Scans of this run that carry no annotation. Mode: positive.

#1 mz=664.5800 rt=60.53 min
peak_mz = [648.3169, 647.5825, 646.7847, 629.5671, 608.4234, 607.4800, 552.3422, 363.2755, 362.2608, 361.2632, 343.2724, 342.2844, 341.2876, 311.2461, 309.2227, 289.1860, 288.1896, 287.1887];
RelativeIntensity = [3.5, 100.0, 15.9, 24.0, 76.0, 10.5, 10.3, 5.3, 6.6, 3.1, 28.9, 48.1, 23.5, 6.1, 6.0, 3.3, 7.2, 5.6];

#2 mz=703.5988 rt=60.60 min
peak_mz = [340.2924, 339.2892, 184.0730];
RelativeIntensity = [15.4, 14.4, 100.0];

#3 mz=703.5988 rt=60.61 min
peak_mz = [703.5932, 686.5751, 685.5602, 643.6208, 605.5369, 393.3663, 391.2702, 390.2899, 365.2403, 364.2294, 340.3216, 339.2813, 183.9810];
RelativeIntensity = [28.1, 6.8, 60.9, 8.3, 10.1, 4.0, 14.3, 17.1, 88.9, 100.0, 25.4, 21.9, 68.0];

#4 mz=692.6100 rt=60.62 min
peak_mz = [675.5840, 674.5516, 673.6432, 657.5358, 656.5984, 649.4357, 647.6593, 646.8389, 629.6810, 611.5039, 551.5601, 549.5583, 546.3917, 409.3314, 353.3024, 342.3452, 341.2815, 184.0683];
RelativeIntensity = [46.9, 85.4, 33.9, 19.3, 15.6, 11.4, 100.0, 19.8, 35.9, 11.7, 73.3, 27.2, 21.2, 40.8, 20.9, 14.9, 18.3, 54.4];

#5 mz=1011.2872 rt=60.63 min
peak_mz = [995.0627, 994.0493, 968.2236, 963.2451, 952.6775, 860.5925, 795.7736, 731.6979, 730.5831, 729.5607, 446.1309, 429.1446, 389.2780, 373.1469, 372.0278, 371.0954, 356.1874, 355.2235];
RelativeIntensity = [50.7, 100.0, 14.5, 15.1, 16.6, 13.9, 19.3, 19.2, 61.3, 68.5, 16.6, 15.9, 19.7, 14.4, 18.1, 22.3, 22.4, 13.6];

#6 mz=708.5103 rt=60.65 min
peak_mz = [663.4521, 607.3906, 551.3278, 495.2655, 439.2024, 184.0731];
RelativeIntensity = [16.8, 64.6, 100.0, 61.1, 4.0, 13.5];

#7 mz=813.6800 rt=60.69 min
peak_mz = [795.8153, 754.5101, 753.5437, 628.5537, 627.5664, 184.9922, 184.0032];
RelativeIntensity = [14.4, 9.3, 16.7, 35.0, 3.4, 6.4, 100.0];

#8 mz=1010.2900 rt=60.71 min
peak_mz = [992.8665, 992.1139, 951.0679, 950.0302, 757.5944, 729.4823, 631.8750, 519.1470, 445.1249, 435.3109, 434.3485, 433.3270, 402.2913, 401.3943, 371.2032, 355.0619, 341.0552, 281.0344];
RelativeIntensity = [8.7, 20.8, 7.9, 14.4, 6.0, 100.0, 7.2, 13.2, 11.6, 9.2, 23.7, 20.3, 26.1, 6.0, 14.7, 20.1, 7.3, 7.8];

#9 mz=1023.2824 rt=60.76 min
peak_mz = [1006.9104, 1006.1410, 988.1466, 965.9985, 961.8029, 947.8517, 937.0229, 935.9263, 888.9082, 862.6573, 850.5295, 795.5448, 785.0721, 757.8530, 747.6664, 697.7067, 604.4437, 537.4514];
RelativeIntensity = [62.5, 48.4, 33.1, 32.9, 32.7, 47.8, 29.1, 40.6, 28.4, 54.1, 39.6, 30.4, 100.0, 39.5, 45.9, 52.0, 40.6, 29.9];

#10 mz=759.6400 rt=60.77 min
peak_mz = [741.5975, 700.5347, 661.5511, 618.5928, 281.0105, 184.9867, 183.9933];
RelativeIntensity = [16.7, 3.2, 15.6, 24.4, 3.4, 4.5, 100.0];

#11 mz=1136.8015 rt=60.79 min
peak_mz = [1118.9749, 1118.3116, 1102.1199, 1101.2772, 1078.8789, 1076.7186, 974.6545, 897.6289, 852.0803, 794.7169, 650.6968, 632.7375];
RelativeIntensity = [100.0, 4.6, 3.0, 4.0, 3.1, 3.7, 7.5, 3.1, 3.8, 3.8, 9.3, 28.2];

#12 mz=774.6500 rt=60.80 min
peak_mz = [756.6238, 755.4834, 731.5021, 651.5806, 650.6074, 633.6057, 496.3561, 390.2388, 385.1632, 371.1115, 355.0183, 311.0353, 236.9935, 184.9726, 184.0001];
RelativeIntensity = [17.7, 3.9, 40.1, 3.4, 35.8, 66.9, 3.3, 11.3, 6.2, 4.3, 3.7, 5.0, 32.8, 13.0, 100.0];

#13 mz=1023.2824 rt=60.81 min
peak_mz = [1005.9747, 1005.0912, 979.9814, 963.7860, 962.4044, 936.8541, 911.5212, 861.6331, 860.7944, 850.6937, 836.6943, 835.9153, 802.7788, 779.6836, 742.6593, 741.6102, 697.0254, 448.9815];
RelativeIntensity = [100.0, 89.1, 33.3, 52.9, 35.4, 24.2, 33.2, 50.0, 53.8, 27.9, 34.7, 37.0, 24.1, 36.8, 37.1, 52.5, 35.5, 43.2];

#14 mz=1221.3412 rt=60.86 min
peak_mz = [1204.3516, 1190.9926, 1187.3829, 1186.2961, 1171.6519, 1078.5369, 964.0699, 947.6882, 913.9336, 820.0874, 783.7382, 773.4556, 644.5200, 639.5919, 464.0621, 429.1371, 372.1036, 356.1185];
RelativeIntensity = [40.2, 34.6, 100.0, 24.4, 13.4, 13.6, 10.5, 10.6, 12.3, 24.6, 21.0, 9.8, 11.1, 11.9, 12.7, 19.3, 16.7, 16.2];

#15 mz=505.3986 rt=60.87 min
peak_mz = [496.9984, 489.2753, 488.4768, 487.4515, 469.4789, 462.0846, 460.3355, 459.3930, 447.3686, 445.4174, 441.9157, 431.3459, 417.0445, 407.2614, 341.1219, 283.0008, 281.9972, 281.0041];
RelativeIntensity = [14.7, 8.2, 25.6, 100.0, 12.6, 8.2, 48.4, 13.6, 34.1, 19.2, 8.1, 8.7, 30.0, 10.0, 8.2, 37.9, 18.2, 40.5];

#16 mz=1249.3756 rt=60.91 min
peak_mz = [1214.2421, 1190.2493, 1187.3108, 1165.5742, 958.5101, 625.4636, 504.0440, 431.1117, 430.0377, 429.0124, 415.1238, 373.1976, 355.0779, 342.8888, 341.0914, 326.8952, 282.0963, 281.1753];
RelativeIntensity = [10.5, 21.8, 75.3, 11.4, 13.2, 12.0, 13.9, 15.6, 40.5, 67.2, 17.2, 12.3, 100.0, 22.5, 28.2, 16.6, 23.4, 17.6];

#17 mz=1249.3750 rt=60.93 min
peak_mz = [1219.6154, 1186.3163, 1170.2078, 1129.1677, 834.6038, 613.6837, 504.0779, 503.1908, 430.0526, 429.1414, 416.0500, 371.4558, 356.1404, 355.0356, 342.1622, 341.0457, 281.0989, 268.0377];
RelativeIntensity = [17.1, 43.9, 28.3, 12.8, 12.9, 15.0, 21.2, 27.5, 41.9, 100.0, 18.8, 14.2, 29.7, 74.0, 16.1, 28.4, 28.2, 13.4];

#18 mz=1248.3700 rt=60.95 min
peak_mz = [1231.5066, 1196.1198, 1188.4095, 1185.3210, 956.9061, 642.5862, 577.2498, 503.1976, 460.3501, 445.2520, 429.1773, 371.1348, 355.0917, 341.0078, 327.0437, 324.1046, 281.1135, 267.0262];
RelativeIntensity = [8.1, 8.8, 8.4, 54.3, 8.6, 10.0, 8.5, 60.3, 9.7, 13.6, 100.0, 7.4, 77.7, 35.2, 11.7, 7.5, 29.2, 12.6];

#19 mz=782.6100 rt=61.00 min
peak_mz = [764.6670, 723.5592, 722.5999, 642.3632, 641.6117, 446.3786, 422.3340, 421.3357, 420.3660, 393.3264, 392.3167, 390.3348, 184.0195];
RelativeIntensity = [7.2, 21.0, 5.6, 5.0, 100.0, 3.8, 4.4, 8.1, 5.4, 7.9, 4.8, 11.0, 4.2];

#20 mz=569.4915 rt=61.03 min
peak_mz = [552.4347, 551.5138, 524.5492, 513.5022, 509.3985, 506.5283, 487.3362, 303.2213, 286.0726, 285.2096, 267.1697, 215.1824, 201.1472, 191.2284, 185.1228, 177.1412, 175.1749, 173.1465];
RelativeIntensity = [13.3, 100.0, 13.5, 15.0, 6.3, 8.8, 4.6, 8.6, 5.9, 48.1, 66.8, 26.0, 5.9, 9.3, 4.6, 5.5, 5.9, 5.4];

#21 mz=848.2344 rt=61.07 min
peak_mz = [789.6278, 788.5928, 707.7253, 533.2397, 459.1271, 445.1395, 429.1187, 385.1224, 371.1077, 355.1016, 341.0305, 311.0755, 266.9895, 237.7402, 237.0480, 207.0414];
RelativeIntensity = [3.7, 4.9, 4.6, 6.2, 6.4, 15.0, 10.4, 6.4, 15.7, 13.9, 4.9, 16.6, 3.4, 7.4, 100.0, 9.6];

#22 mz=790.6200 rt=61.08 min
peak_mz = [747.6276, 649.5656, 605.5737, 186.0100, 184.9792, 184.0152];
RelativeIntensity = [6.7, 10.4, 11.9, 7.6, 24.0, 100.0];

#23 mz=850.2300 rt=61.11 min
peak_mz = [311.0977, 239.0756, 238.0795, 237.0790, 223.0634];
RelativeIntensity = [4.3, 22.0, 24.9, 100.0, 3.1];

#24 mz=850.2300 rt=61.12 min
peak_mz = [709.6277, 447.1345, 446.2526, 445.1088, 431.0794, 429.0898, 385.1332, 373.0877, 372.0818, 371.1871, 357.1694, 355.0772, 312.0630, 311.1006, 239.0643, 238.0521, 237.0477, 207.0196];
RelativeIntensity = [6.7, 5.5, 6.4, 8.7, 6.9, 5.8, 5.3, 7.6, 6.1, 9.7, 6.6, 9.2, 6.4, 14.3, 33.8, 32.5, 100.0, 9.0];

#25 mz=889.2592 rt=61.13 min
peak_mz = [871.7460, 870.7734, 844.9393, 844.0322, 830.6307, 829.6660, 828.6315, 825.7742, 807.6915, 804.5273, 802.5464, 801.5270, 705.6288, 704.6089, 703.6503, 605.3293, 591.3317, 183.9852];
RelativeIntensity = [57.0, 49.2, 10.8, 14.8, 45.3, 100.0, 22.7, 19.1, 18.8, 16.1, 15.5, 25.3, 12.6, 17.6, 32.7, 13.7, 10.8, 17.9];

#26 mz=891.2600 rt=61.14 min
peak_mz = [873.7799, 873.0746, 855.6560, 833.8224, 832.6072, 831.5963, 830.8157, 827.9579, 809.8018, 804.6812, 803.7225, 784.8909, 719.6528, 706.7535, 705.7655, 526.4027, 185.0677, 184.0224];
RelativeIntensity = [9.4, 8.4, 5.6, 27.3, 8.7, 9.1, 5.2, 6.1, 15.4, 4.0, 14.2, 5.2, 3.8, 14.4, 4.8, 4.2, 5.3, 100.0];

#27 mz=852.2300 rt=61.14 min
peak_mz = [357.0674, 313.0959, 311.0985, 241.0722, 240.0771, 239.0757, 238.0795, 237.0790, 184.0731];
RelativeIntensity = [3.2, 3.9, 4.5, 3.4, 10.0, 59.3, 43.9, 100.0, 11.8];

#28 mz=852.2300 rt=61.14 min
peak_mz = [820.3101, 793.6454, 792.7303, 447.1355, 431.1470, 373.1015, 357.0698, 355.0836, 313.1002, 312.1615, 311.1711, 241.0835, 240.0920, 239.0464, 238.0552, 237.0241, 209.0910, 207.0785];
RelativeIntensity = [6.7, 12.3, 16.5, 12.7, 8.3, 11.3, 13.6, 6.8, 10.0, 6.8, 12.8, 7.9, 13.6, 76.2, 57.8, 100.0, 8.3, 11.6];

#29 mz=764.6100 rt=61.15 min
peak_mz = [186.0776, 185.0769, 184.0732];
RelativeIntensity = [10.5, 23.9, 100.0];

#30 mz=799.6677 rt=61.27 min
peak_mz = [781.6775, 756.6340, 739.6060, 658.6316, 184.0175];
RelativeIntensity = [21.1, 3.3, 3.0, 10.2, 100.0];

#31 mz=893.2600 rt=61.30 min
peak_mz = [875.7484, 874.6658, 835.6788, 834.6991, 833.6217, 832.8630, 829.8654, 816.1796, 812.4760, 811.6284, 810.6415, 808.6277, 807.6935, 757.7076, 756.6832, 708.6086, 559.4465, 183.9609];
RelativeIntensity = [28.5, 15.1, 34.8, 24.1, 31.4, 8.8, 8.5, 10.7, 9.5, 100.0, 70.4, 28.1, 6.7, 6.3, 6.3, 13.2, 6.7, 13.9];

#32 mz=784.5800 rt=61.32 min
peak_mz = [726.2549, 725.5745, 724.8287, 643.6678, 601.5861, 184.0423];
RelativeIntensity = [5.4, 100.0, 11.9, 20.5, 14.9, 5.3];

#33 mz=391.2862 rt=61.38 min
peak_mz = [373.2830, 279.1393, 261.1201, 167.0107, 148.9683, 113.0836];
RelativeIntensity = [11.3, 100.0, 17.1, 24.6, 99.0, 37.4];

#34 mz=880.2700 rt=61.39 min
peak_mz = [793.4734, 509.2010, 465.2338, 311.0970, 305.9797, 239.0756, 238.0795, 237.0789, 223.0639, 184.0731, 163.0601];
RelativeIntensity = [38.5, 5.3, 3.8, 5.2, 3.7, 23.7, 27.0, 100.0, 3.3, 26.9, 4.9];

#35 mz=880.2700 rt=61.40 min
peak_mz = [862.7054, 861.6661, 831.2271, 830.3716, 822.7421, 821.7159, 820.6327, 793.5087, 239.0702, 238.0131, 236.9955];
RelativeIntensity = [3.4, 4.1, 100.0, 9.3, 4.9, 7.1, 4.3, 19.2, 3.2, 3.7, 10.8];

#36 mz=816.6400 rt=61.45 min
peak_mz = [186.0775, 185.0768, 184.0732, 124.9998];
RelativeIntensity = [10.3, 22.6, 100.0, 4.0];

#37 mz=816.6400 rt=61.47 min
peak_mz = [798.7072, 797.7788, 773.5472, 757.5968, 756.7666, 675.6420, 186.0061, 185.0108, 183.9880];
RelativeIntensity = [9.7, 8.1, 9.4, 7.9, 4.7, 3.7, 10.6, 22.1, 100.0];

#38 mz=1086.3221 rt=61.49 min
peak_mz = [1052.3757, 1038.2361, 1036.8412, 1022.6628, 578.1951, 577.4148, 504.2134, 503.1304, 446.3134, 430.1382, 429.0535, 371.0998, 356.1514, 355.0521, 341.0929, 281.9968, 281.0879, 267.0056];
RelativeIntensity = [25.9, 100.0, 12.5, 3.5, 4.7, 5.5, 13.0, 21.7, 4.5, 19.0, 26.0, 5.6, 27.4, 32.3, 12.5, 4.2, 14.8, 6.4];

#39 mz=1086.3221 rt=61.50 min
peak_mz = [1051.3716, 1037.2378, 1036.0430, 1021.1899, 577.0801, 503.1526, 445.1401, 429.1113, 371.1581, 355.0699, 341.0392, 325.0627, 281.0102, 267.0363];
RelativeIntensity = [28.1, 100.0, 12.9, 5.9, 9.3, 25.7, 7.3, 39.6, 7.3, 47.8, 9.9, 4.2, 20.2, 5.8];

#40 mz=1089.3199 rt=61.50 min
peak_mz = [1071.1232, 1054.4657, 1040.2030, 1038.6986, 1023.9781, 578.1738, 505.1967, 504.2349, 503.3141, 445.1902, 431.1855, 430.1505, 429.2812, 371.1538, 358.2381, 357.0688, 356.1266, 355.1012];
RelativeIntensity = [6.9, 25.5, 100.0, 6.0, 10.1, 8.7, 17.3, 10.5, 13.4, 5.2, 14.0, 8.4, 12.1, 6.0, 9.5, 7.6, 27.6, 18.3];

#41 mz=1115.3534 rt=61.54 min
peak_mz = [1098.2535, 1053.2510, 1039.2156, 1038.0410, 505.2275, 504.1532, 503.0940, 447.1398, 446.1979, 444.9308, 431.1126, 430.2448, 429.2026, 373.0027, 357.1486, 356.0445, 355.0596, 281.0151];
RelativeIntensity = [15.7, 38.1, 69.7, 15.9, 58.8, 43.3, 26.3, 13.8, 20.0, 11.7, 35.5, 20.0, 37.0, 12.4, 30.5, 56.3, 100.0, 53.8];

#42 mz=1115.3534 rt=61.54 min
peak_mz = [1052.3813, 1038.3177, 1037.4729, 578.2239, 504.1472, 503.2014, 446.3111, 445.2628, 430.2057, 429.1928, 372.1151, 371.1162, 356.0943, 355.0447, 342.1058, 341.1121, 282.2122, 281.1352];
RelativeIntensity = [37.5, 72.1, 15.8, 17.7, 28.1, 49.4, 34.3, 28.2, 39.3, 50.4, 18.8, 20.8, 68.2, 100.0, 17.6, 27.0, 18.2, 25.5];

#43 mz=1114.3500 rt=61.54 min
peak_mz = [1051.1899, 1037.2543, 1036.2076, 1020.7574, 799.3347, 681.3490, 577.2075, 519.1674, 503.1740, 445.2089, 429.1133, 371.1004, 355.0372, 340.9565, 325.0138, 281.0214, 267.0566, 250.9643];
RelativeIntensity = [22.3, 33.6, 8.4, 6.4, 5.1, 4.6, 10.7, 4.2, 68.0, 19.1, 59.7, 13.0, 100.0, 25.1, 12.7, 45.7, 14.9, 5.5];

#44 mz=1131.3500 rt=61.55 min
peak_mz = [1095.1078, 1093.1309, 1088.1429, 1082.1425, 1040.1572, 890.6155, 771.9014, 662.3363, 594.2946, 525.8182, 504.4318, 432.2247];
RelativeIntensity = [53.7, 100.0, 34.5, 62.5, 62.9, 31.8, 47.0, 15.8, 45.3, 28.9, 47.6, 27.6];

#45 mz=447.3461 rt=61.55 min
peak_mz = [431.1753, 307.1947, 289.1692, 149.0054, 141.0784, 99.1130, 85.0980];
RelativeIntensity = [7.0, 31.1, 100.0, 5.6, 83.4, 15.8, 18.5];

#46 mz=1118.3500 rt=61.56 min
peak_mz = [1055.1885, 1041.3263, 1040.2666, 614.7491, 579.2301, 505.1820, 504.2071, 503.2295, 447.2435, 431.1493, 430.2236, 357.0483, 356.1494, 355.0471, 341.1472, 326.9957, 281.0759, 267.1321];
RelativeIntensity = [23.6, 100.0, 46.0, 27.7, 18.4, 64.7, 21.8, 19.1, 23.5, 47.9, 25.4, 85.0, 64.5, 82.4, 22.5, 26.1, 38.9, 26.2];

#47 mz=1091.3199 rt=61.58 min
peak_mz = [1056.2385, 1042.2836, 1041.2432, 803.4285, 507.2165, 506.1267, 505.0925, 504.2249, 432.1882, 431.0715, 430.1615, 429.1610, 358.0751, 357.0674, 356.0726, 355.0513, 343.0782, 282.9712];
RelativeIntensity = [23.6, 100.0, 21.5, 6.2, 7.6, 10.1, 8.8, 9.5, 14.6, 17.3, 8.7, 8.4, 16.8, 24.4, 15.2, 21.2, 9.1, 9.5];

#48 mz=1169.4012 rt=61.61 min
peak_mz = [1152.9930, 1152.0378, 1110.3650, 1054.9916, 966.9819, 965.9061, 938.8943, 885.5790, 812.8806, 811.6010, 776.8671, 712.6749, 651.5414, 593.5089, 591.4974, 587.5103, 579.2699, 487.7059];
RelativeIntensity = [92.6, 58.8, 49.0, 54.3, 43.6, 32.6, 43.0, 49.1, 32.5, 100.0, 38.7, 35.3, 29.7, 37.9, 56.6, 37.0, 40.2, 33.0];

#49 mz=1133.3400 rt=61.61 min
peak_mz = [1116.1261, 1114.9991, 1027.9500, 880.2817, 863.1194, 846.7675, 826.1111, 784.7906, 783.1715, 651.6935, 648.1857, 647.2434, 628.7980, 625.8016, 431.1172, 357.2083, 282.9191, 267.0197];
RelativeIntensity = [100.0, 62.9, 35.7, 27.7, 27.9, 37.1, 56.1, 29.3, 30.0, 28.0, 34.0, 24.8, 54.2, 24.1, 28.8, 24.7, 20.5, 22.7];

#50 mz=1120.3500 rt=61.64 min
peak_mz = [1103.3765, 1102.7424, 1083.8907, 1059.8138, 1057.2552, 1043.3076, 957.9043, 633.6326, 447.1324, 433.3225, 432.1566, 430.2596, 358.0345, 356.0048, 344.0609, 283.0174, 281.1458, 264.2315];
RelativeIntensity = [31.5, 46.9, 32.0, 41.3, 57.9, 100.0, 58.0, 49.9, 40.8, 56.3, 50.4, 43.6, 85.4, 46.8, 30.3, 37.5, 28.4, 32.6];

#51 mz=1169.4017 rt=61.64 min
peak_mz = [1151.9130, 1150.9764, 1112.1687, 1108.9639, 1094.8567, 1049.6481, 1010.0764, 935.1006, 893.1263, 839.9696, 833.5779, 829.7296, 826.0233, 815.6678, 808.0527, 756.6194, 699.3959, 390.1197];
RelativeIntensity = [100.0, 40.8, 32.2, 50.2, 58.3, 30.9, 44.5, 34.7, 37.5, 35.6, 46.5, 79.5, 45.0, 45.5, 57.0, 30.4, 46.2, 32.1];

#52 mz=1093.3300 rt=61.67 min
peak_mz = [1093.3296, 1044.3348];
RelativeIntensity = [100.0, 0.6];

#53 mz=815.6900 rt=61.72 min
peak_mz = [797.7498, 796.8207, 185.9953, 184.9869, 184.0057];
RelativeIntensity = [19.7, 7.6, 5.7, 22.2, 100.0];

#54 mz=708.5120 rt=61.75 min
peak_mz = [663.4526, 607.3905, 551.3278, 495.2657, 439.2026, 185.0770, 184.0732];
RelativeIntensity = [10.7, 56.7, 100.0, 74.2, 5.3, 4.5, 20.7];

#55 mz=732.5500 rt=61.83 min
peak_mz = [715.6680, 714.6569, 677.2604, 676.2690, 591.6124, 394.2800, 393.3085, 392.2778, 366.2250, 365.2508, 364.2592, 184.0005];
RelativeIntensity = [4.1, 9.3, 3.5, 16.2, 71.0, 7.0, 11.7, 7.0, 4.1, 7.1, 4.2, 100.0];

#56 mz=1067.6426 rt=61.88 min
peak_mz = [1011.5797, 955.5187, 899.4561, 843.3936, 787.3299];
RelativeIntensity = [12.4, 85.4, 100.0, 99.2, 22.6];

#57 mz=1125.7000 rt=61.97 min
peak_mz = [1108.8010, 1108.0518, 1107.2358, 1080.7766, 1067.8311, 1066.0941, 1044.1190, 1038.5463, 1020.0439, 999.9880, 941.0669, 939.8854, 909.7711, 876.3995, 835.8007, 770.9712, 713.3859, 637.7018];
RelativeIntensity = [5.8, 47.0, 22.0, 9.4, 100.0, 21.2, 6.7, 9.8, 11.0, 7.1, 7.0, 7.6, 7.3, 11.3, 9.2, 6.6, 6.7, 5.8];

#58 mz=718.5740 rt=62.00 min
peak_mz = [701.6238, 700.6324, 599.5403, 577.5194, 478.3089, 421.3215, 364.2118, 183.9835];
RelativeIntensity = [12.2, 12.0, 5.0, 40.8, 7.8, 4.9, 3.4, 100.0];

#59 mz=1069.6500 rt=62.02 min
peak_mz = [1013.5850, 957.5250, 956.5218, 901.4619, 900.4576, 899.4512, 845.3995, 844.3964, 843.3948, 789.3367, 788.3328];
RelativeIntensity = [15.9, 93.0, 25.2, 100.0, 39.4, 3.8, 84.0, 47.5, 6.4, 16.6, 11.4];

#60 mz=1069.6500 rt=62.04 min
peak_mz = [1014.5050, 1013.6367, 1012.7938, 957.5753, 956.6229];
RelativeIntensity = [4.5, 100.0, 18.1, 14.9, 4.8];

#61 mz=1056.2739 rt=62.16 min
peak_mz = [1039.7673, 519.3165, 503.1691, 463.3462, 446.1507, 445.1389, 430.1433, 429.1157, 415.2361, 372.0869, 371.0449, 356.1777, 355.0577, 341.9775, 341.0610, 280.9918, 268.0453, 266.9612];
RelativeIntensity = [21.2, 15.6, 20.3, 17.8, 63.9, 74.3, 30.4, 61.5, 14.0, 62.8, 100.0, 62.1, 84.4, 22.6, 71.2, 47.5, 14.5, 32.0];

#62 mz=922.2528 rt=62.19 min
peak_mz = [903.8878, 836.7750, 607.2815, 588.5476, 578.6434, 533.1649, 459.0989, 445.1335, 429.0643, 385.1084, 371.0398, 355.0399, 340.9631, 311.0493, 281.0203, 267.0002, 237.0188, 207.0874];
RelativeIntensity = [4.6, 3.5, 5.0, 3.3, 5.0, 3.1, 7.0, 6.8, 11.1, 7.2, 9.5, 15.7, 6.4, 15.7, 3.9, 3.5, 100.0, 6.0];

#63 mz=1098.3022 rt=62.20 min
peak_mz = [1081.9713, 1081.0294, 1069.4835, 1054.4586, 1045.8124, 1039.6371, 951.0642, 929.5570, 870.8495, 851.6947, 850.8574, 837.8135, 835.7463, 818.0891, 799.3522, 786.0994, 557.4036, 535.3418];
RelativeIntensity = [98.3, 100.0, 22.0, 61.3, 39.1, 40.0, 30.1, 36.9, 39.5, 30.7, 26.0, 21.6, 39.0, 33.9, 21.7, 24.8, 24.6, 26.0];

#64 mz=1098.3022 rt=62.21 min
peak_mz = [1081.0394, 1079.9475, 1067.7651, 1064.8219, 1062.6486, 1053.6464, 1041.5333, 1038.7667, 1037.1643, 1013.7379, 1001.8468, 993.6689, 950.1692, 936.6322, 869.6672, 836.6793, 835.8051, 809.9058];
RelativeIntensity = [100.0, 84.1, 26.8, 15.4, 18.9, 15.5, 44.7, 31.2, 15.0, 15.6, 16.5, 23.4, 15.5, 28.4, 17.0, 31.7, 20.7, 42.0];

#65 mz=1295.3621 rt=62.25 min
peak_mz = [1295.3684, 1278.2716, 1260.3953, 1078.9126, 1051.1400, 890.1848, 843.2405, 793.8113, 778.5499, 768.8806, 711.2005, 551.3411, 528.2717, 462.1452, 429.1424, 355.2106, 340.9285, 281.1491];
RelativeIntensity = [78.2, 29.0, 100.0, 9.2, 10.4, 8.3, 7.0, 5.2, 5.3, 6.9, 7.5, 10.6, 6.9, 16.8, 12.0, 10.8, 8.4, 27.9];

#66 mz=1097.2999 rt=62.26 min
peak_mz = [1080.8643, 1079.9025, 1078.9364, 1062.3058, 1061.1233, 1054.0859, 1050.9191, 1041.8860, 1040.6837, 1038.2224, 1037.1351, 995.6514, 958.0393, 935.6224, 903.8026, 835.7469, 809.7260, 637.5436];
RelativeIntensity = [17.6, 100.0, 34.4, 17.1, 15.3, 37.1, 14.8, 20.9, 16.3, 30.9, 32.4, 32.0, 15.8, 45.1, 23.7, 53.3, 33.0, 17.8];

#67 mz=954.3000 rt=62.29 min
peak_mz = [859.2533, 800.9373, 788.5031, 784.9886, 542.8908, 501.8841, 445.7932, 423.6643, 355.8785, 350.8557, 312.0961, 239.0757, 238.0797, 237.0788, 223.0643, 163.1023, 163.0596, 119.8528];
RelativeIntensity = [3.8, 3.5, 3.7, 3.2, 3.4, 5.0, 3.2, 3.7, 3.5, 3.9, 3.3, 20.9, 23.9, 100.0, 6.6, 3.7, 5.7, 3.2];

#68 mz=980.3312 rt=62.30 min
peak_mz = [962.8578, 961.9988, 921.6017, 903.3340, 902.1254, 897.8647, 896.0037, 883.0968, 878.5277, 835.7217, 809.7529, 699.4523, 503.3446, 429.1368, 371.2200, 311.1061, 281.0511, 237.0666];
RelativeIntensity = [29.6, 18.1, 14.0, 100.0, 8.5, 7.6, 11.5, 6.5, 6.6, 15.7, 6.6, 6.6, 14.1, 24.7, 12.3, 7.1, 16.9, 17.4];

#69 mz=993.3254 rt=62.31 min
peak_mz = [976.6162, 975.9681, 975.2731, 966.0962, 957.9265, 949.8766, 935.4052, 933.6831, 868.6553, 861.6365, 832.3003, 830.6031, 815.4701, 810.5815, 748.9950, 616.6388, 603.9125, 493.5847];
RelativeIntensity = [43.7, 92.1, 60.6, 40.9, 35.0, 47.6, 69.4, 100.0, 42.5, 36.7, 33.1, 58.3, 32.8, 37.0, 40.3, 36.4, 49.4, 41.7];

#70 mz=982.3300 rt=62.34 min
peak_mz = [965.0256, 964.0170, 951.8082, 933.2770, 905.3464, 904.1206, 836.7377, 835.6287, 795.9761, 756.7222, 725.8047, 563.4497, 503.3828, 429.2313, 400.0620, 282.0862, 237.0790];
RelativeIntensity = [8.5, 33.7, 7.1, 18.6, 100.0, 9.3, 52.0, 30.2, 18.5, 15.9, 8.4, 9.9, 6.1, 9.0, 19.1, 11.3, 29.8];

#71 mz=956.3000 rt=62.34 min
peak_mz = [904.2025, 900.4680, 742.5077, 584.9446, 581.9000, 573.2335, 571.9148, 486.1632, 475.8356, 458.5011, 414.3051, 240.0781, 239.0753, 238.0794, 237.0788, 190.2382, 165.8060, 91.8655];
RelativeIntensity = [4.4, 7.3, 4.7, 4.7, 4.1, 4.1, 4.1, 4.6, 4.0, 4.2, 4.6, 10.0, 46.1, 42.5, 100.0, 4.1, 4.0, 4.4];

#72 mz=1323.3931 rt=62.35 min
peak_mz = [1287.8829, 1264.1714, 1261.3213, 1244.8431, 1108.0824, 1062.0352, 1061.1309, 504.1925, 503.2303, 446.3557, 431.0861, 429.2300, 357.0868, 355.0811, 341.1399, 328.8975, 325.0892, 281.0829];
RelativeIntensity = [26.7, 12.2, 44.9, 25.8, 20.4, 24.6, 14.8, 25.5, 20.7, 13.8, 25.8, 100.0, 34.7, 79.4, 16.3, 12.0, 22.3, 18.1];

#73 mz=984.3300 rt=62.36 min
peak_mz = [966.5151, 965.7014, 934.5735, 926.2119, 915.0631, 907.2943, 906.0154, 838.4851, 837.7900, 836.7050, 703.7024, 624.6228, 600.6454, 550.5164, 409.3563, 355.1179, 297.1725, 239.0430];
RelativeIntensity = [8.3, 18.9, 10.8, 9.5, 7.2, 100.0, 7.3, 11.7, 13.5, 23.1, 8.6, 10.1, 12.2, 7.1, 11.9, 19.3, 11.9, 12.1];

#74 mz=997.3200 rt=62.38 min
peak_mz = [969.4445, 948.2969, 943.9254, 937.9393, 934.0463, 920.4423, 909.8730, 892.7336, 890.5010, 836.3040, 835.6821, 814.9813, 813.8005, 584.3678, 504.3260, 429.1162, 415.5012, 389.4368];
RelativeIntensity = [8.5, 7.3, 9.9, 9.4, 7.0, 24.2, 10.4, 6.1, 6.6, 6.8, 100.0, 6.4, 7.2, 6.2, 9.2, 6.7, 13.5, 6.9];

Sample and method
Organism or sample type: Mus musculus
Instrument: LTQ Orbitrap Velos
Run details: method: lipidomics LC-MS/MS positive mode, LTQ Orbitrap Velos; material: lung; time: 2 days
Project: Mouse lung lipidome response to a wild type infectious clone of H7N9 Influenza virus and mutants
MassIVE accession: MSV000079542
